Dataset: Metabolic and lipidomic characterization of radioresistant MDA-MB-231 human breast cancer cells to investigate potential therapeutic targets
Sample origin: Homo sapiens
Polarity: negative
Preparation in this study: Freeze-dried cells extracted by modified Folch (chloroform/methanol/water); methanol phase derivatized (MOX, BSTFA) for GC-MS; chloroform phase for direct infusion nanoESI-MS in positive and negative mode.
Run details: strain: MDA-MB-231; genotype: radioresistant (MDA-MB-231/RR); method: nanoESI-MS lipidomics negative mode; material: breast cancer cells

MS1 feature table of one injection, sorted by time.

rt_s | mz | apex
115 | 534.6 | 5.7e3
115 | 750.7 | 3.9e3
115 | 533.7 | 3.6e3
115 | 1111.7 | 3.5e3
115 | 1097.4 | 3.4e3
115 | 569.3 | 3.4e3
115 | 1055.6 | 3.3e3
115 | 668.2 | 3.3e3
115 | 1083.4 | 3.2e3
115 | 846.3 | 3.0e3
115 | 1089.6 | 3.0e3
115 | 1054.5 | 3.0e3
115 | 1059.4 | 2.9e3
115 | 1068.6 | 6.1e3
115 | 1065.4 | 5.6e3
115 | 1063.7 | 5.0e3
115 | 1036.6 | 3.3e3
115 | 839.1 | 2.9e3
115 | 810.5 | 5.5e3
115 | 533.1 | 3.8e3
115 | 1091.5 | 3.8e3
115 | 1108.2 | 3.1e3
115 | 818.4 | 6.7e3
115 | 592.4 | 5.4e3
115 | 863.6 | 5.3e3
115 | 560.5 | 5.2e3
115 | 1059.9 | 3.5e3
115 | 844.4 | 3.4e3
115 | 648.2 | 3.3e3
115 | 747.6 | 5.9e3
115 | 835.6 | 5.5e3
115 | 818.7 | 5.0e3
115 | 1063.2 | 4.7e3
115 | 831.0 | 4.5e3
115 | 509.3 | 4.3e3
115 | 533.1 | 3.2e3
115 | 748.7 | 6.6e3
115 | 600.1 | 5.3e3
115 | 615.3 | 4.4e3
115 | 1037.6 | 3.9e3
115 | 550.8 | 3.8e3
115 | 627.3 | 3.2e3
115 | 1039.1 | 4.1e3
116 | 606.2 | 4.7e3
116 | 587.7 | 4.6e3
116 | 634.0 | 3.9e3
116 | 844.3 | 3.7e3
116 | 589.8 | 3.0e3
116 | 1053.3 | 2.9e3
116 | 596.6 | 5.1e3
116 | 782.1 | 3.4e3
116 | 551.2 | 4.2e3
116 | 744.6 | 3.9e3
116 | 643.4 | 2.9e3
116 | 568.2 | 7.1e3
116 | 1067.0 | 6.1e3
116 | 836.1 | 3.8e3
116 | 643.9 | 3.1e3
116 | 775.5 | 3.1e3
116 | 565.7 | 5.0e3
116 | 762.3 | 4.6e3
116 | 776.5 | 3.7e3
116 | 766.5 | 3.0e3
116 | 597.4 | 4.9e3
116 | 1042.3 | 3.3e3
116 | 507.1 | 2.9e3
116 | 579.2 | 3.6e3
116 | 1031.4 | 3.9e3
116 | 511.1 | 3.7e3
116 | 623.4 | 3.6e3
116 | 791.4 | 3.3e3
116 | 719.8 | 3.2e3
116 | 782.5 | 3.0e3
117 | 1071.2 | 3.5e3
117 | 561.5 | 6.8e3
117 | 747.5 | 6.5e3
117 | 1034.5 | 3.5e3
117 | 1083.9 | 3.1e3
117 | 637.2 | 2.9e3
117 | 784.3 | 5.8e3
117 | 1085.6 | 3.8e3
117 | 1061.6 | 3.6e3
117 | 1091.0 | 2.9e3
117 | 844.7 | 2.9e3
117 | 1064.4 | 5.6e3
117 | 1014.5 | 3.1e3
117 | 1059.5 | 3.0e3
117 | 580.8 | 5.6e3
117 | 550.0 | 4.8e3
117 | 1083.6 | 3.3e3
117 | 1090.0 | 3.3e3
117 | 1098.4 | 2.9e3
117 | 560.3 | 5.0e3
117 | 718.8 | 3.8e3
117 | 597.8 | 3.2e3
117 | 539.2 | 5.1e3
117 | 656.1 | 3.2e3
117 | 830.6 | 2.9e3
118 | 551.2 | 4.2e3
118 | 576.6 | 3.4e3
